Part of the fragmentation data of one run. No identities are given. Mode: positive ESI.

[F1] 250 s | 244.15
226.032  100; 226.982  19; 182.182  13; 184.099  9
84.014  9; 198.033  8; 142.985  7; 200.109  6
208.124  6; 201.978  5; 215.992  5; 211.980  4
138.996  3; 183.084  3; 180.075  3; 198.992  3
209.162  2

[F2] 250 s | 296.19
278.121  100; 279.143  21; 250.088  16; 252.131  11
260.008  8; 234.148  7; 251.118  6; 236.105  5
232.063  4; 263.959  4; 222.207  4; 153.109  3
208.231  3; 210.020  3; 235.222  3; 249.061  3
253.246  3; 268.225  3; 254.230  3; 237.190  3
238.153  2; 164.042  2; 182.197  2; 144.018  2

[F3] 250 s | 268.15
250.090  100; 222.098  25; 194.165  21; 224.115  15
240.135  15; 251.025  13; 208.182  13; 206.095  8
223.048  6; 236.032  6; 166.149  5; 233.152  4
232.220  4; 211.994  3; 180.101  3; 154.082  3
178.172  3; 190.179  3; 204.234  2; 238.089  2
221.202  2; 226.042  2; 164.117  2; 245.232  2
220.132  2; 182.160  2; 259.094  2; 148.044  2

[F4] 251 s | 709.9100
691.857  100; 691.007  97; 664.188  34; 672.874  31
692.874  30; 666.065  27; 648.285  20; 581.564  17
673.732  17; 675.179  16; 545.021  15; 665.288  15
530.745  13; 700.370  12; 540.007  12; 674.323  12
630.159  12; 654.235  11; 647.047  11; 629.045  10
622.741  10; 688.200  10; 666.975  9; 600.893  9
650.218  8; 644.153  8; 602.145  8; 267.919  8

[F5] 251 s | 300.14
282.096  100; 264.086  15; 281.110  11; 283.129  10
254.094  8; 256.057  4; 255.196  4; 246.105  4
272.047  3; 240.059  3; 257.001  3; 240.938  3
220.223  2; 236.061  2; 222.031  2; 291.168  2

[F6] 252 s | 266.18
248.099  100; 249.033  14; 220.039  14; 222.209  10
238.176  7; 206.014  6; 230.031  5; 204.105  5
208.090  4; 202.118  4; 201.080  3; 179.951  3
234.206  3; 235.985  3; 207.078  3; 192.154  3
224.126  3; 212.029  2; 108.023  2; 174.163  2
166.145  2

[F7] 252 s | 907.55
889.014  100; 863.496  29; 760.898  22; 513.213  21
331.973  20; 475.058  20; 738.888  17; 524.927  17
438.409  16; 870.864  16; 826.964  15; 642.886  15
578.060  14; 330.182  13; 390.930  13; 597.240  12
563.203  11; 722.348  11; 342.083  11; 552.086  10
464.156  9; 803.114  9; 701.287  8; 539.001  8
453.161  7; 450.286  7; 732.114  7; 357.195  7

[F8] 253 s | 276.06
258.039  100; 230.020  21; 257.078  20; 259.088  18
232.053  11; 216.094  10; 231.203  9; 240.167  9
229.141  6; 204.116  6; 248.082  6; 212.141  6
243.958  6; 234.092  5; 217.168  5; 214.267  4
218.040  4; 181.130  4; 233.000  3; 186.134  3
187.235  3; 174.185  3; 215.096  3; 188.194  3
197.019  2; 247.015  2

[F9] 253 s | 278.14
260.030  100; 261.040  25; 234.171  19; 232.109  19
242.011  9; 174.095  9; 216.089  9; 233.120  9
236.129  9; 250.037  8; 218.136  8; 245.996  5
178.086  5; 217.095  5; 205.946  4; 218.981  4
235.194  4; 205.029  4; 192.043  4; 213.940  4
220.186  3; 164.096  3; 263.088  3; 268.776  3
188.905  3; 242.964  3; 200.111  3; 209.980  2

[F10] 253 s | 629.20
611.125  100; 612.060  29; 567.076  15; 585.260  14
594.190  11; 592.991  11; 583.307  11; 620.316  10
557.350  9; 386.978  7; 586.162  6; 549.406  6
541.208  6; 619.773  5; 392.113  5; 418.932  5
559.376  5; 455.400  4; 425.277  4; 486.253  4
550.478  4; 497.399  4; 256.818  4; 487.247  4
587.481  4; 350.915  3; 609.088  3; 287.172  3

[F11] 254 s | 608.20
590.206  100; 572.092  35; 591.048  20; 572.903  17
546.197  17; 589.313  12; 564.255  12; 565.199  8
554.779  7; 407.401  5; 562.064  5; 526.779  5
552.920  5; 513.420  5; 528.224  5; 536.617  4
554.143  4; 529.253  4; 561.018  4; 469.106  3
585.750  3; 521.328  3; 243.812  3; 364.216  3
563.262  3; 549.083  3; 547.436  2; 518.741  2

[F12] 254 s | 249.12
231.042  100; 231.987  22; 205.107  20; 202.985  16
221.142  16; 204.139  13; 230.021  11; 138.093  9
190.003  9; 112.075  8; 206.963  7; 217.011  5
152.088  5; 233.934  5; 213.049  5; 220.209  5
188.994  5; 164.096  4; 186.133  4; 206.013  4
193.105  3; 159.938  3; 178.106  3; 163.201  3
222.189  3; 162.009  3; 202.197  3; 191.028  2

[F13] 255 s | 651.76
633.056  100; 634.094  67; 616.125  24; 615.135  21
608.267  16; 642.443  14; 607.309  12; 590.165  11
635.038  9; 617.045  8; 620.438  7; 520.047  6
588.351  6; 587.053  6; 380.025  6; 584.964  5
468.953  5; 589.104  5; 549.731  5; 383.240  5
382.128  5; 570.941  4; 592.133  4; 240.129  4
545.475  4; 552.966  4; 612.990  4; 604.980  4

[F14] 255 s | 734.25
716.175  100; 689.972  19; 715.255  16; 717.062  15
688.335  10; 681.030  9; 652.230  8; 631.922  8
520.648  8; 698.138  8; 659.699  8; 353.139  7
488.761  6; 673.097  6; 420.141  6; 718.091  6
369.093  5; 362.159  5; 454.056  5; 714.302  5
631.241  5; 298.011  4; 334.065  4; 322.142  4
352.169  4; 320.279  4; 494.695  4; 458.471  4

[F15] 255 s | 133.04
114.889  100; 116.059  76; 88.938  42; 87.007  18
88.007  9; 104.915  9; 111.983  9; 92.022  8
90.920  7; 85.919  4; 71.034  3; 100.856  2
85.033  2

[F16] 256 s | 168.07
125.956  100; 149.981  77; 151.040  18; 123.948  14
140.062  10; 137.979  9; 136.000  9; 121.926  9
124.966  7; 126.936  6; 123.009  5; 136.924  5
112.023  4; 97.996  4; 108.002  4; 109.038  4
111.009  3; 95.987  2

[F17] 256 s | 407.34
389.063  100; 390.085  42; 363.102  12; 361.012  11
371.182  10; 364.006  9; 346.207  8; 372.031  7
362.118  6; 345.270  5; 343.037  4; 244.222  4
344.079  4; 348.110  4; 347.176  4; 320.134  3
379.164  3; 327.105  3; 353.115  3; 398.056  3
375.236  3; 390.978  2; 225.135  2; 291.048  2

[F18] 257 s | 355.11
337.051  100; 336.215  25; 338.125  20; 309.142  15
319.050  11; 310.050  9; 311.144  9; 293.215  5
323.045  5; 308.199  4; 294.085  4; 292.186  4
295.212  3; 280.174  3; 312.185  2; 320.040  2
281.111  2; 326.075  2; 267.127  2

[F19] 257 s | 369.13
350.998  100; 352.128  30; 350.159  24; 325.053  15
323.083  13; 333.049  11; 324.017  10; 309.181  6
307.137  6; 332.184  5; 360.266  5; 308.154  4
295.150  3; 326.282  3; 306.172  3; 322.186  3
310.081  3; 305.011  2; 281.250  2

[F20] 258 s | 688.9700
671.169  100; 670.077  93; 653.086  51; 644.229  37
626.120  21; 625.116  20; 652.113  17; 626.929  16
644.902  11; 642.781  11; 588.096  10; 633.995  10
551.204  9; 656.218  9; 643.286  9; 629.198  8
334.250  8; 502.058  7; 430.424  7; 627.471  7
365.213  6; 630.187  6; 428.222  6; 463.387  6
386.306  5; 654.096  5; 558.718  5; 583.249  5

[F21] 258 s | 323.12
305.111  100; 306.031  16; 277.110  14; 279.063  11
287.075  10; 261.075  7; 295.065  4; 288.045  4
281.116  4; 304.204  4; 293.078  4; 278.123  3
249.227  3; 263.198  3; 291.130  2; 294.032  2
262.221  2

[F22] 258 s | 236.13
218.042  100; 189.991  21; 218.940  14; 208.086  12
176.097  10; 192.094  9; 194.152  8; 200.026  7
180.091  7; 203.989  6; 164.066  6; 190.992  5
162.117  4; 227.116  3; 174.088  3; 177.161  2
192.953  2; 149.163  2; 201.131  2

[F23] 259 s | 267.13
249.080  100; 221.009  11; 250.036  10; 223.094  9
205.110  8; 239.029  6; 231.071  6; 207.048  5
206.055  4; 221.867  4; 209.067  3; 179.134  3
181.054  3; 195.071  2; 208.073  2

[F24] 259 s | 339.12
321.065  100; 322.044  24; 320.251  23; 293.113  12
303.153  12; 295.032  11; 294.166  11; 277.087  7
311.246  6; 278.034  6; 292.108  5; 279.213  5
280.083  4; 302.161  4; 276.132  4; 249.122  3
250.227  3; 181.952  3; 265.226  2; 310.239  2
275.092  2; 238.120  2; 266.247  2; 239.146  2
251.135  2; 264.136  2; 307.146  2

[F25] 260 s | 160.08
99.953  100; 141.935  67; 117.994  20; 132.024  13
88.091  10; 127.882  9; 114.129  9; 144.925  9
143.000  7; 98.034  4; 84.872  3; 123.921  3
102.063  3; 118.905  3; 114.862  3; 151.073  2

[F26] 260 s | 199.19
180.955  100; 152.998  27; 157.945  26; 156.904  16
182.088  16; 139.070  15; 170.931  13; 163.054  13
154.921  9; 154.048  8; 111.059  7; 125.015  7
136.952  6; 139.966  5; 164.085  5; 86.051  5
141.884  5; 97.956  5; 96.953  5; 135.039  4
121.048  4; 112.097  4; 136.044  4; 82.959  3
100.056  3; 189.899  3; 191.139  3; 80.061  3

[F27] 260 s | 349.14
331.136  100; 332.089  37; 305.113  20; 303.109  12
330.197  11; 304.097  10; 313.133  9; 287.230  7
289.136  6; 286.204  5; 261.290  4; 306.126  4
288.067  4; 259.107  3; 277.198  3; 269.143  3
140.148  3; 270.102  3; 314.196  3; 235.111  3
260.175  3; 321.148  3; 290.150  3; 204.988  2
265.172  2; 272.077  2; 339.661  2; 268.279  2

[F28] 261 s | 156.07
113.948  100; 137.972  62; 127.966  30; 110.018  15
139.023  9; 85.972  6; 96.011  5; 110.993  5
124.082  5; 112.064  3; 129.033  3; 57.946  3
147.083  3; 98.084  2; 112.913  2; 83.911  2

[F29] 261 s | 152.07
109.929  100; 82.914  61; 134.011  38; 123.986  23
110.939  18; 135.051  13; 125.157  7; 108.898  5
112.102  4; 131.013  3; 122.983  3; 106.971  2
81.019  2

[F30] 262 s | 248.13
230.111  100; 202.021  9; 220.072  8; 206.146  7
230.981  7; 204.129  5; 216.027  3; 205.055  3
188.015  3; 203.100  2; 189.097  2

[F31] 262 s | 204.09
185.997  100; 125.982  39; 167.966  26; 176.090  26
162.080  22; 158.100  11; 138.052  7; 144.160  6
187.016  6; 161.061  4; 130.067  4; 94.882  3
148.096  3; 159.993  3; 122.013  2; 175.092  2
80.954  2; 172.106  2; 130.950  2

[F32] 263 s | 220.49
202.034  100; 203.028  95; 192.149  28; 174.141  23
178.064  20; 176.051  20; 175.097  19; 177.113  18
193.086  14; 179.116  12; 161.108  11; 204.081  10
135.950  10; 162.130  9; 147.059  8; 139.064  6
160.167  6; 188.887  6; 134.948  5; 159.046  4
188.024  4; 137.003  4; 146.178  4; 180.138  3
122.989  3; 148.071  3; 191.191  3; 211.917  3

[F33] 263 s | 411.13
393.024  100; 394.144  24; 392.157  17; 365.046  15
375.082  13; 367.091  11; 349.050  10; 366.139  8
375.933  5; 364.090  5; 351.253  4; 402.408  4
350.109  3; 374.117  3; 383.038  3; 321.916  3
347.079  2

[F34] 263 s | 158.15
116.884  100; 139.959  44; 106.853  21; 102.016  17
126.032  11; 111.993  8; 115.934  6; 130.014  6
98.051  5; 140.966  4; 113.891  2; 131.131  2

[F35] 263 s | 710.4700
692.058  100; 693.003  38; 673.903  25; 648.015  14
585.181  11; 666.307  10; 667.236  10; 552.052  9
612.076  9; 660.288  8; 428.145  7; 646.012  6
355.743  6; 701.509  6; 657.084  6; 675.143  6
403.890  5; 525.015  5; 698.105  5; 385.957  5
419.966  5; 593.313  5; 693.686  5; 664.934  5
456.004  4; 333.176  4; 507.213  4; 376.964  4

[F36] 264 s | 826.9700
808.235  100; 817.112  58; 783.311  36; 676.105  35
790.894  32; 765.064  32; 789.875  29; 454.186  28
648.464  28; 749.089  28; 376.339  26; 809.184  23
795.467  23; 584.308  22; 682.329  19; 469.321  18
653.108  17; 692.915  16; 482.820  16; 522.179  16
625.148  16; 428.339  14; 441.914  14; 781.131  14
734.477  14; 566.969  14; 766.284  13; 784.100  12

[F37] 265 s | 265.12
247.053  100; 219.132  24; 221.097  18; 248.129  14
229.079  11; 237.120  9; 203.151  6; 205.116  5
235.091  4; 204.252  3; 223.151  3; 200.984  3
220.058  3; 191.208  3; 207.201  2; 209.086  2
193.019  2; 255.922  2; 206.093  2; 250.253  2
178.115  2

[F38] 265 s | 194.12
176.019  100; 148.073  21; 177.083  11; 151.969  10
152.895  9; 166.137  9; 159.065  8; 135.115  4
150.072  4; 179.011  3; 137.899  3; 134.109  3
109.936  3; 162.062  2; 149.135  2; 120.898  2
136.051  2; 125.880  2

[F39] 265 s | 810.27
792.040  100; 774.051  21; 649.024  20; 564.520  19
638.953  18; 715.975  16; 580.583  15; 563.422  15
248.145  14; 588.310  13; 792.800  12; 414.175  12
498.966  12; 689.994  11; 484.219  10; 751.280  10
320.243  9; 483.333  8; 604.505  7; 567.040  7
682.286  7; 648.159  7; 670.404  7; 666.196  6
467.759  6; 730.031  6; 703.012  6; 766.025  4

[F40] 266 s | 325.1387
307.063  100; 268.088  53; 269.045  21; 308.120  20
279.048  13; 280.959  12; 289.183  7; 306.153  7
265.078  7; 263.251  6; 297.064  5; 316.391  5
280.014  5; 264.127  4; 251.144  4; 293.241  3
282.195  3; 261.139  3; 266.020  3; 261.972  3
245.065  2; 212.061  2; 235.991  2; 138.173  2

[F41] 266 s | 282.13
264.079  100; 236.110  62; 222.056  22; 282.132  20
265.168  14; 263.115  14; 224.009  14; 238.195  11
220.120  8; 237.131  8; 246.099  8; 191.090  7
240.154  7; 208.074  6; 218.206  5; 194.136  5
254.135  5; 250.120  4; 223.048  4; 208.957  4
205.999  4; 149.049  3; 211.127  3; 212.218  3
204.155  3; 226.165  3; 176.126  3; 170.001  3

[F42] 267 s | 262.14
244.085  100; 245.000  21; 216.025  21; 218.035  16
220.044  15; 202.001  10; 226.050  9; 217.218  8
234.119  8; 247.083  8; 174.065  7; 136.987  6
200.952  5; 176.092  5; 160.046  5; 189.984  4
219.055  4; 200.046  4; 191.997  4; 177.103  4
230.045  4; 232.217  4; 199.143  3; 178.106  3
179.050  3; 206.155  3; 188.092  3; 163.124  3

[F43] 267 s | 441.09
423.072  100; 423.998  27; 422.045  25; 404.998  23
397.037  9; 394.981  9; 396.200  8; 404.173  8
406.122  6; 378.182  6; 380.037  5; 379.148  3
394.203  3; 377.189  3; 342.887  3; 387.162  3
398.058  3; 432.425  2; 381.097  2; 324.954  2
341.210  2; 366.197  2; 352.098  2; 359.093  2

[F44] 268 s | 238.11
220.065  100; 192.024  75; 194.148  9; 221.072  6
139.049  5; 178.101  5; 201.938  4; 196.158  4
193.116  4; 206.048  4; 152.005  4; 210.011  4
182.088  3; 179.062  3; 164.102  3; 176.185  3
180.139  2; 150.164  2; 153.977  2

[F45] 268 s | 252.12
234.013  100; 233.160  21; 208.204  11; 206.099  11
235.049  9; 192.156  6; 190.074  5; 216.103  5
224.183  5; 178.101  4; 207.046  3; 194.247  3
190.953  3; 166.050  2; 152.098  2; 215.123  2

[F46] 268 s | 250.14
232.075  100; 233.130  16; 204.050  14; 205.950  11
190.009  7; 191.052  6; 231.109  5; 222.103  4
205.062  4; 176.019  3; 208.009  3; 214.208  3
218.092  3; 188.064  3; 164.135  2; 207.187  2

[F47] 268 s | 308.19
290.050  100; 291.038  44; 264.144  19; 262.133  17
263.031  11; 247.990  9; 280.244  7; 272.971  6
246.087  6; 276.124  5; 272.131  5; 234.095  4
218.102  4; 247.070  4; 249.064  4; 277.888  4
265.200  4; 244.138  4; 289.237  3; 194.201  3
266.108  3; 190.126  3; 220.047  3; 281.111  3
204.077  3; 178.072  3; 219.165  2; 235.145  2

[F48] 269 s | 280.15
262.048  100; 222.113  48; 263.020  29; 234.094  17
236.081  14; 220.066  14; 218.055  9; 244.092  7
177.986  6; 252.031  6; 206.095  6; 248.072  5
245.157  5; 235.089  5; 237.300  4; 204.920  4
238.194  4; 203.995  4; 150.111  4; 136.118  4
261.187  4; 270.963  3; 257.947  3; 216.158  3
221.077  3; 190.134  3; 192.999  2; 182.151  2

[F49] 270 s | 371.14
353.048  100; 352.205  45; 354.142  29; 325.065  16
326.017  16; 335.046  13; 334.101  10; 336.116  8
327.165  7; 309.182  7; 308.097  6; 291.107  6
310.033  6; 312.033  4; 339.030  4; 324.016  4
328.241  4; 252.221  3; 311.145  3; 281.058  3
295.160  3; 307.159  3

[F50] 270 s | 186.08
168.027  100; 125.954  29; 144.046  21; 168.875  11
141.873  10; 126.947  9; 139.934  8; 154.065  5
158.052  5; 138.167  4; 141.033  4; 125.110  3
84.052  3; 179.141  3; 156.117  3; 82.043  2
124.087  2; 111.951  2; 113.991  2

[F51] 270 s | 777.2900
759.103  100; 759.988  28; 689.167  21; 391.142  20
581.276  19; 733.271  18; 718.126  17; 618.451  17
740.494  16; 741.197  16; 686.926  15; 552.149  14
716.149  13; 574.975  13; 672.103  12; 522.295  11
573.291  10; 697.302  9; 608.813  9; 678.799  9
320.391  9; 394.948  9; 266.169  9; 393.140  9
548.500  8; 729.897  7; 679.479  7; 734.186  6

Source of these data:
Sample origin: Ircinia campana
MS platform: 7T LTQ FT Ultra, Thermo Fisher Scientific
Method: reverse phase LC, positive ESI, FT-ICR
Setting: near-shore hard bottom reef
Material: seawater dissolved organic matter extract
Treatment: inhalant reef water
Project: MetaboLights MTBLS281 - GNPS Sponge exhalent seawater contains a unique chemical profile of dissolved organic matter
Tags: Coral reef sea water
